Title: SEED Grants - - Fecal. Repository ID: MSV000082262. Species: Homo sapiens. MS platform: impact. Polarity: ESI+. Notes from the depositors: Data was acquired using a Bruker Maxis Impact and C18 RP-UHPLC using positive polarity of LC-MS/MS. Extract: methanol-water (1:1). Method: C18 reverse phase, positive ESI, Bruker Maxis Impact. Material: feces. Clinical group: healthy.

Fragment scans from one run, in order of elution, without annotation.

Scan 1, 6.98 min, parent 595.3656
89.0623/15
121.0672/11
133.0884/22
144.0801/10
166.0936/6
177.1155/11
247.2089/18
291.2368/9
407.2106/8
451.2362/11
495.2629/7
592.3572/71
592.8595/43
593.3605/23
593.8603/6
595.3661/999

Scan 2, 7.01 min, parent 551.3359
89.0619/15
121.0666/15
133.0871/18
144.0787/7
147.0826/6
166.0934/6
177.1137/12
247.2094/16
257.1674/22
291.2349/6
407.2095/12
451.2337/12
495.2640/7
548.3270/79
548.8289/56
549.3356/35
549.3765/16
551.3364/999

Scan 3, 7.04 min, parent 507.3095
89.0625/25
95.0878/17
121.0662/23
133.0878/46
147.0818/16
177.1170/15
233.0745/15
247.2087/17
251.0841/15
277.0981/16
331.1782/15
371.2157/22
504.3037/134
504.3430/87
504.8055/88
505.3227/117
505.3525/167
507.3132/999

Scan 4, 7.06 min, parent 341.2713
105.0361/118
163.0784/93
252.2719/96
264.2725/721
265.2778/134
282.2802/30
339.2251/33
341.2720/999

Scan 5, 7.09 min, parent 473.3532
133.0895/6
165.0962/8
471.3063/12
473.3547/999

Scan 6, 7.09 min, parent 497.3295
89.0634/21
98.9870/9
133.0890/26
144.0804/13
155.0135/21
165.0947/10
177.1157/10
207.0576/9
241.2226/20
251.0856/9
277.1010/8
449.2643/13
472.3057/11
481.3407/12
494.3210/98
494.8237/78
495.3163/60
497.3301/999

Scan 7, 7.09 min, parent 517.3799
89.0628/7
133.0885/8
177.1161/6
515.3273/16
515.3664/16
517.3811/999

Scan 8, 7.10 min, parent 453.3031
89.0636/31
133.0892/31
177.1151/24
207.0578/24
233.0749/20
241.2213/44
251.0886/18
275.1167/18
277.1014/41
339.2270/18
357.2399/18
428.2817/35
428.7819/19
450.2955/336
450.7961/180
451.3021/100
451.8027/24
453.3035/999

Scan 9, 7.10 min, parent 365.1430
95.0904/45
105.0409/33
183.0837/35
207.0605/101
233.0742/57
243.1074/88
251.0839/76
277.1013/99
339.2275/36
341.2586/109
359.2675/163
360.2756/57
362.2386/135
362.7415/159
363.2084/45
363.2557/118
363.3440/196
365.1438/999

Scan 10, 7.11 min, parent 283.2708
69.0740/394
79.0578/341
81.0732/482
83.0887/747
93.0733/740
95.0888/817
97.0684/531
97.1046/597
107.0891/838
109.1047/502
111.0838/330
121.1048/860
125.1002/268
135.1210/999
139.1161/418
149.1370/751
153.1321/265
163.1532/399

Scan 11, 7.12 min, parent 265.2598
79.0580/260
81.0734/452
83.0893/348
93.0739/748
95.0890/999
97.0683/294
97.1053/375
107.0888/444
109.1045/460
111.0829/187
121.1043/596
135.1205/723
139.1179/155
149.1363/429
191.1848/176
247.2481/417
259.1273/193
265.2600/264

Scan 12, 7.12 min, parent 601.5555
125.0998/83
135.1211/107
139.1160/131
149.1370/123
153.1320/140
163.1532/104
167.1479/114
177.1686/85
181.1641/99
185.1590/81
195.1799/93
199.1748/77
247.2489/439
248.2521/91
265.2598/773
266.2632/164
283.2710/999
284.2745/205

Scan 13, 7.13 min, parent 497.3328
85.1046/7
89.0632/15
133.0906/19
155.0154/18
165.0961/10
177.1163/14
241.2234/21
251.0853/9
277.1044/8
294.3208/9
319.1433/11
472.3172/7
481.3435/7
494.3250/105
494.8244/74
495.3243/52
495.8266/8
497.3329/999

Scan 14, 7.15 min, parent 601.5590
135.1216/99
139.1166/108
149.1378/113
153.1328/124
163.1539/100
167.1490/114
177.1698/82
181.1650/100
185.1600/80
195.1810/84
199.1762/79
213.1922/82
247.2504/423
248.2538/87
265.2615/749
266.2646/156
283.2726/999
284.2763/218

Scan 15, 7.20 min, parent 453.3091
89.0638/36
133.0911/38
177.1183/15
207.0607/16
233.0773/15
251.0897/32
275.1191/15
277.1067/23
428.2858/30
428.7911/17
450.3003/316
450.8023/213
451.3047/75
451.8055/14
453.3094/999

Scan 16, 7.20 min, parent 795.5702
793.5560/8
795.5709/999

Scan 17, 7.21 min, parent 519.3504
89.0638/16
133.0907/27
516.3431/87
516.8448/65
517.3891/325
519.3509/999

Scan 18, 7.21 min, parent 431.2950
89.0645/49
207.0613/78
233.0778/48
251.0892/116
277.1070/76
406.2720/58
406.7757/40
428.2864/584
428.7882/573
429.3334/999
429.7910/45
431.2944/827

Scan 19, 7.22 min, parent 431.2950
89.0634/71
133.0917/50
207.0616/73
233.0792/71
251.0890/150
277.1044/54
406.2721/64
406.7740/63
428.2867/676
428.7879/573
429.2925/226
429.3340/999
429.7912/52
431.2954/969

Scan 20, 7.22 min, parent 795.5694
795.5701/999

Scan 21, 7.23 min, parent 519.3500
89.0640/17
133.0908/18
516.3410/107
516.8452/74
517.3879/330
519.3503/999

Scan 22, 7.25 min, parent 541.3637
89.0636/21
133.0905/24
144.0818/9
177.1190/13
333.2032/6
487.3748/8
538.3539/91
538.8553/49
539.3582/25
539.8542/9
541.3644/999

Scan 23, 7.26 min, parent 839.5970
837.5821/19
839.5970/999

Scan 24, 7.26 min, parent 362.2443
145.0222/42
161.0698/59
163.0335/56
181.0441/41
183.0852/53
189.0485/58
205.0981/41
207.0615/163
225.0718/35
233.0768/156
251.0892/203
252.0921/34
277.1046/199
303.1230/40
321.1335/113
340.2310/171
340.7302/47
362.2441/999

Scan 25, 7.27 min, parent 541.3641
85.1059/5
89.0649/22
133.0901/30
144.0825/9
177.1179/13
318.2180/6
333.1999/6
538.3560/95
538.8563/62
539.3587/29
541.3643/999

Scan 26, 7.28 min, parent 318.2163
145.0226/94
149.0649/124
150.0668/80
161.0704/153
163.0329/165
181.0443/127
183.0840/100
189.0494/133
205.0992/117
207.0607/385
225.0718/83
227.1133/82
233.0784/273
251.0893/507
252.0935/68
277.1057/329
296.2012/128
318.2172/999

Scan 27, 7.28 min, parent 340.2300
105.0374/81
161.0713/111
163.0341/119
163.0820/77
181.0447/73
183.0850/95
205.0963/69
207.0618/257
227.1127/53
233.0770/219
251.0883/350
264.2793/62
268.3104/85
277.1050/274
318.2168/148
321.1316/115
338.3249/49
340.2305/999

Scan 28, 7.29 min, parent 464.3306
71.0901/187
85.1051/245
89.0636/999
133.0909/907
165.0971/961
166.0994/200
177.1189/362
251.0889/140
277.1043/144
289.1726/232
294.3264/440
318.2159/477
318.7209/154
333.1994/316
355.2277/295
373.2386/163
415.2844/181
439.2818/174

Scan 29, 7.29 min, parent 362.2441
145.0235/35
161.0710/69
163.0328/77
181.0440/66
183.0844/48
189.0511/53
205.0978/45
207.0615/159
225.0727/44
233.0774/120
251.0888/273
271.1409/39
277.1061/181
295.1171/31
303.1230/31
321.1317/88
340.2318/116
362.2447/999

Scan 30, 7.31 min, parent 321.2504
81.0733/91
145.0207/93
163.0347/217
181.0436/126
205.0869/103
207.0611/278
217.1189/87
219.1343/74
225.0759/77
233.0771/199
234.0804/115
251.0886/288
277.1060/218
296.7028/102
318.2172/158
318.7191/803
319.2195/275
321.2511/999

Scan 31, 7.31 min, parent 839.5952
837.5809/8
839.5958/999

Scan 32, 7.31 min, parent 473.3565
85.1061/6
89.0641/24
133.0913/22
177.1178/11
207.0608/12
233.0788/8
240.1211/6
251.0864/22
277.1025/13
321.1305/7
333.1966/6
355.2284/14
365.1615/7
373.2393/10
450.2974/18
471.3079/9
471.3450/13
473.3597/999

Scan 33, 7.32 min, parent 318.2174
105.0378/64
141.1316/97
145.0236/59
149.0648/106
161.0710/140
163.0340/175
181.0451/173
183.0852/131
189.0508/129
205.0958/108
207.0607/353
225.0711/108
227.1114/169
233.0788/235
251.0884/365
277.1041/293
296.2028/106
318.2164/999

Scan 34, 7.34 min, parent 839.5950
839.5954/999

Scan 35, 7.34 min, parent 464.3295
71.0892/240
85.1043/268
89.0635/764
133.0910/854
165.0970/999
166.0993/145
177.1186/347
251.0896/185
283.1836/135
318.2172/784
318.7181/189
333.2000/205
337.2166/127
355.2260/764
356.2299/139
373.2377/528
439.2793/119
461.3008/156

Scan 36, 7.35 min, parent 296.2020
81.0734/357
95.0892/348
109.1055/229
123.1220/229
133.1057/147
141.1323/461
145.0228/146
161.0703/339
163.0320/256
181.0437/265
183.0843/364
189.0490/265
205.0977/272
207.0606/618
233.0765/374
251.0881/541
277.1046/362
296.2021/999

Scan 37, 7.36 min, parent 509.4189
71.0886/124
85.1055/222
89.0633/765
95.0900/122
113.1369/110
133.0913/999
147.1211/110
177.1182/503
208.1496/114
217.1515/274
251.0897/148
296.1988/112
318.2168/129
333.1982/124
362.2440/896
362.7473/373
363.2522/126
506.3696/135

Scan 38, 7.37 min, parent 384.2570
161.0705/73
163.0338/41
181.0437/38
183.0829/38
207.0600/109
233.0763/128
251.0881/200
277.1050/158
293.1540/37
303.1207/37
321.1316/65
355.2271/167
356.2320/39
362.2430/100
362.7442/36
365.1577/44
373.2385/107
384.2574/999

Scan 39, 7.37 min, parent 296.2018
71.0889/161
81.0738/370
95.0894/295
109.1056/286
123.1209/233
141.1322/282
145.0203/154
161.0705/347
163.0331/232
181.0443/241
183.0843/318
189.0510/211
205.0987/290
207.0611/549
233.0759/383
251.0877/588
277.1045/453
296.2025/999

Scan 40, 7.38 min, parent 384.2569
161.0698/51
163.0341/40
183.0839/42
189.0494/23
207.0608/102
225.0690/27
233.0764/107
251.0874/151
271.1391/36
277.1026/117
321.1320/70
355.2274/100
356.2271/25
362.2449/124
362.7455/58
365.1584/39
373.2388/66
384.2571/999

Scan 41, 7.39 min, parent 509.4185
85.1045/176
89.0632/775
133.0911/999
177.1169/343
207.0610/114
251.0900/140
274.1906/148
277.1033/105
296.2014/112
318.2151/125
333.1961/138
362.2417/310
362.7439/102
475.3220/117
483.3048/113
506.3712/91
507.3456/132
507.3717/148

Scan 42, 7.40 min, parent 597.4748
85.1046/141
89.0634/669
117.0953/85
133.0906/999
177.1180/480
183.2166/147
221.1459/75
318.2145/150
340.2279/223
340.7332/88
362.2415/192
362.7448/81
384.2587/385
384.7585/144
531.4059/77
548.3732/89
594.4036/124
595.4079/80

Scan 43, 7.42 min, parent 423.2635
134.9889/108
152.9999/420
162.9845/331
180.9955/999
181.9990/49
199.0065/148
237.0597/50

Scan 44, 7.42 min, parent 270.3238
136.9354/111
145.9985/164
154.9478/125
164.9674/102
174.9515/164
182.9783/92
190.9679/89
192.9642/408
210.9745/678
226.9714/205
228.9850/999
239.0430/84
244.9795/131
246.9949/87
249.0280/94
257.0530/239
267.0372/200
270.3223/369

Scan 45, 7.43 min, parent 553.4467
71.0890/80
85.1051/116
89.0636/744
133.0905/913
134.0951/64
177.1183/351
183.2162/86
296.2024/139
296.7043/76
318.2161/221
340.2305/999
340.7319/389
341.2316/105
371.2408/71
504.3442/80
519.3474/66
550.3848/80
551.3550/99

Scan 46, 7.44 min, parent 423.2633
134.9886/106
152.9997/437
162.9844/335
180.9954/999
181.9989/47
199.0061/147
237.0594/46

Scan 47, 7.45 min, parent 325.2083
98.9792/38
107.0911/42
116.9912/35
135.0009/40
161.0719/57
183.0850/45
207.0637/52
221.0744/37
233.0758/65
251.0892/108
269.1432/75
277.1040/62
321.1305/38
325.2077/999

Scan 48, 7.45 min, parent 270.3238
145.9973/105
163.0329/113
164.9677/95
174.9524/213
192.9638/464
207.0613/130
208.9581/85
210.9745/649
221.0300/104
226.9713/167
228.9852/999
244.9817/103
246.9967/107
251.0874/86
254.9641/91
257.0522/179
267.0364/195
270.3238/760

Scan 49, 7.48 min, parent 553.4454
71.0881/62
85.1054/113
87.0473/59
89.0630/598
111.1196/53
133.0903/999
177.1174/288
183.2153/113
221.1390/54
296.1992/163
296.7039/55
318.2160/107
340.2288/799
340.7307/284
341.2306/94
504.3474/104
550.3755/69
551.3745/107

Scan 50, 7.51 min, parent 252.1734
100.9956/195
113.0382/101
119.0037/235
126.0477/426
137.0156/142
139.0556/505
145.0218/308
148.0613/301
161.0699/862
163.0318/999
181.0429/574
189.0495/572
205.0443/128
207.0587/837
225.0697/182
228.9825/103
233.0763/509
252.1744/186

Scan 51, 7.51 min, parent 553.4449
71.0901/149
85.1051/169
89.0632/744
133.0894/999
134.0950/85
177.1172/506
183.2149/155
221.1443/70
296.2044/153
296.7061/69
318.2134/135
318.7129/78
340.2298/177
371.2387/85
504.3412/126
550.3813/151
551.3668/127
551.3979/134

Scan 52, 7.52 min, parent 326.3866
184.2122/20
186.2269/245
187.2308/22
326.3869/999

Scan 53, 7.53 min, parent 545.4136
318.2126/7
487.3719/21
488.3753/6
503.3383/13
543.3995/25
545.4141/999

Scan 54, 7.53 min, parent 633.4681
337.1152/6
575.4298/7
591.3940/11
631.4562/35
633.4691/999

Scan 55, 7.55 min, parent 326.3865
184.2116/21
186.2269/217
187.2305/28
326.3865/999

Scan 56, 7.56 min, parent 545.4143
487.3740/11
503.3371/8
543.3970/26
545.4144/999

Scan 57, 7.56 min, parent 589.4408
409.3572/5
531.4040/8
547.3628/10
587.4291/28
589.4412/999

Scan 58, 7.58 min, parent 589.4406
409.3563/9
531.3986/8
547.3609/10
587.4259/28
589.4407/999

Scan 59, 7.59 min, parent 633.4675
591.3907/10
630.2542/8
631.4574/38
633.4684/999

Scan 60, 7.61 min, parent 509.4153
85.1043/195
89.0627/712
95.0885/210
107.0884/188
109.1038/183
121.1057/183
133.0892/999
135.1197/240
142.0305/956
147.1205/458
149.1378/222
161.1372/391
175.1525/186
177.1162/376
201.1681/174
369.3608/957
370.3650/250
507.3729/261

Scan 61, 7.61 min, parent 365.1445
95.0903/94
121.1061/71
145.0210/56
207.0595/101
230.1540/56
243.1056/95
251.0842/103
277.1047/84
317.1831/58
335.1930/75
362.2421/123
362.7414/294
363.3454/60
365.1475/999

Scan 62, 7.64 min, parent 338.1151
133.1046/222
135.1202/381
163.0292/288
189.0489/209
197.1291/214
205.0971/280
216.0001/313
227.1069/236
233.0736/549
249.1149/217
251.0836/434
277.1025/535
318.2148/291
319.1965/255
321.1237/313
338.1160/999

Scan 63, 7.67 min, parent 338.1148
95.0866/159
183.0853/168
197.9866/215
215.0263/170
233.0752/202
249.1231/170
251.0866/263
277.1022/240
338.1147/999

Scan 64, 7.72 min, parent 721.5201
718.4443/5
718.4899/7
719.4453/11
719.4957/10
721.5209/999

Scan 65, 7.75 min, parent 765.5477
337.1138/9
762.4758/6
762.5277/7
763.5093/11
765.5477/999

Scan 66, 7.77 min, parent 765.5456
337.1131/19
338.1157/5
451.2746/53
452.2747/18
762.5266/15
763.5317/16
763.9788/5
765.5471/999

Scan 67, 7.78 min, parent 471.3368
95.0881/130
97.0665/146
109.1039/251
121.1044/123
159.1194/133
191.1834/125
229.1658/136
235.1326/123
251.0513/723
267.0613/134
307.1163/999
363.1810/725
369.2863/137
425.3501/262
426.3459/131
453.3462/353
454.3435/131
469.3432/840

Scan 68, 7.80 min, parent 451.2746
85.0316/44
95.0884/23
107.0855/23
163.1174/27
205.1620/62
229.1624/26
233.1615/31
367.2617/34
383.3366/21
385.2645/30
395.2092/121
435.3239/38
448.3231/43
449.2598/41
449.3001/65
449.3304/54
449.4167/27
451.2744/999

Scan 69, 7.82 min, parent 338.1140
95.0874/115
98.9773/539
116.9871/197
117.0706/115
135.1203/111
147.1205/208
159.0004/267
159.1212/232
177.0144/142
179.0045/110
195.0209/148
216.0005/108
311.1971/598
329.2060/295
338.1130/999

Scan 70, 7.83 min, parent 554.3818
109.1031/6
117.0963/6
133.0899/8
163.1520/5
175.1352/5
177.1184/6
327.2042/9
335.2272/5
455.3535/6
532.3364/5
535.3334/5
537.3638/11
537.4495/8
551.3658/26
551.8724/10
552.3770/16
552.8732/7
554.3819/999

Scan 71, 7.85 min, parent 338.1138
95.0893/114
98.9775/320
133.1017/133
134.9998/155
158.9973/171
177.0114/348
215.9975/107
237.0266/103
311.1924/286
329.2091/240
338.1149/999

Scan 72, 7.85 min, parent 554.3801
117.0959/6
133.0903/6
389.2566/6
551.3779/27
551.8721/11
552.3884/9
554.3817/999

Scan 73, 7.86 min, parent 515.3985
95.0883/6
109.1015/8
123.1208/6
135.1171/8
142.0293/124
143.0320/7
145.1033/8
151.0791/7
251.0426/6
307.1148/9
363.1732/15
364.1843/5
451.2702/7
457.3582/6
473.3066/11
512.3526/12
513.3626/77
515.3989/999

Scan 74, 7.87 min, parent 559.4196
109.1034/7
261.1487/12
309.2076/9
337.2396/8
441.3235/7
501.3864/8
517.3474/6
519.2756/6
526.3452/6
539.3693/5
541.3995/8
542.3927/6
543.4160/14
555.8809/18
556.3867/34
557.2979/30
557.3926/81
559.4231/999
